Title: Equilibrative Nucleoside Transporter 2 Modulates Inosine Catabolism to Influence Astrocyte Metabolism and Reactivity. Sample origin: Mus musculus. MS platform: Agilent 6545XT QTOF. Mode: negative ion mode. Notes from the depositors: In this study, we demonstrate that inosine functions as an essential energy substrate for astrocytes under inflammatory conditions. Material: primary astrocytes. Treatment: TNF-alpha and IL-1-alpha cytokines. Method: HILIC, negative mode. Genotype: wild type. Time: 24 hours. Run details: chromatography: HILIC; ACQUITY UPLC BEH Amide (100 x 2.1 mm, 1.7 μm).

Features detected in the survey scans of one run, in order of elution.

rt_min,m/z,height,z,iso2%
0.12,85.0,3.3e2,-,-
0.13,117.0,3.1e2,-,-
0.19,234.0,2.4e2,-,-
0.37,136.9,3.2e2,-,-
0.50,69.0,2.8e2,-,-
0.54,117.0,3.5e2,-,-
0.54,122.0,2.9e2,-,-
0.60,80.9,2.8e2,-,-
0.62,122.0,2.9e2,-,-
0.67,234.0,2.8e2,-,-
0.67,117.0,2.8e2,-,-
0.76,117.0,2.9e2,-,-
0.78,136.9,3.0e2,-,-
0.89,568.9,3.0e2,-,-
1.27,204.9,3.2e2,-,-
1.35,217.0,3.2e2,-,-
1.66,269.0,3.0e2,-,-
1.79,255.2,2.7e2,-,-
1.85,69.0,2.8e2,-,-
2.17,103.0,3.0e2,-,-
2.33,88.0,3.0e2,-,-
2.34,117.0,3.3e2,-,-
2.46,201.0,2.7e2,-,-
2.51,453.0,3.4e2,-,-
2.59,74.0,3.3e2,-,-
2.68,73.0,2.4e2,-,-
2.79,287.0,2.9e2,-,-
2.80,255.2,2.8e2,-,-
2.91,255.2,3.0e2,-,-
2.95,154.9,3.1e2,-,-
3.09,67.0,3.3e2,-,-
3.12,206.0,3.5e2,-,-
3.12,157.0,2.8e2,-,-
3.15,175.0,3.4e2,-,-
3.19,197.0,3.0e2,-,-
3.23,190.0,2.8e2,-,-
3.24,255.2,3.2e2,-,-
3.26,175.0,2.6e2,-,-
3.34,1081.7,3.0e2,-,-
3.39,1082.7,3.4e2,-,-
3.39,1059.7,3.1e2,-,-
3.40,1207.7,2.3e2,-,-
3.41,1010.8,3.1e2,-,-
3.47,1255.7,2.8e2,-,-
3.51,1140.8,2.6e2,-,-
3.52,788.8,2.6e2,-,-
3.59,1286.2,2.7e2,-,-
3.62,983.7,2.9e2,-,-
3.63,1140.7,3.3e2,-,-
3.65,1432.7,2.8e2,-,-
3.66,1332.7,3.2e2,-,-
3.67,228.0,3.1e2,-,-
3.73,1220.8,3.1e2,-,-
3.76,1120.8,3.5e2,-,-
3.77,1122.8,3.0e2,-,-
3.82,1165.0,3.2e2,-,-
3.82,1026.0,3.0e2,-,-
3.82,1149.0,2.9e2,-,-
3.84,1108.0,2.5e2,-,-
3.88,541.0,3.2e2,-,-
3.88,516.9,2.9e2,-,-
3.93,115.0,3.4e2,-,-
3.94,201.0,3.0e2,-,-
4.05,173.0,2.7e2,-,-
4.08,115.0,3.0e2,-,-
4.12,146.0,2.8e2,-,-
4.16,154.9,2.6e2,-,-
4.25,195.1,2.5e2,-,-
4.26,220.9,3.1e2,-,-
4.28,236.9,3.4e2,-,-
4.41,154.9,3.4e2,-,-
4.47,71.0,3.4e2,-,-
4.47,129.0,2.9e2,-,-
4.49,272.1,3.3e2,-,-
4.84,78.0,3.1e2,-,-
5.06,78.0,2.8e2,-,-
5.11,165.0,3.5e2,-,-
5.22,62.0,2.8e2,-,-
5.30,134.0,2.8e2,-,-
5.37,229.0,3.0e2,-,-
5.44,338.9,3.4e2,-,-
5.45,259.0,3.2e2,-,-
5.78,88.0,2.8e2,-,-
5.80,252.9,3.5e2,-,-
5.91,641.9,3.2e2,-,-
5.99,78.0,3.0e2,-,-
6.04,164.0,3.3e2,-,-
6.05,176.9,3.0e2,-,-
6.08,255.2,3.0e2,-,-
6.09,62.0,3.1e2,-,-
6.10,173.1,3.0e2,-,-
6.17,143.0,2.9e2,-,-
6.18,78.0,2.7e2,-,-
6.30,157.0,2.7e2,-,-
6.48,295.0,3.1e2,-,-
6.50,265.1,3.0e2,-,-
6.79,85.0,3.3e2,-,-
6.79,80.9,3.1e2,-,-
6.89,85.0,3.5e2,-,-
6.96,234.0,3.4e2,-,-
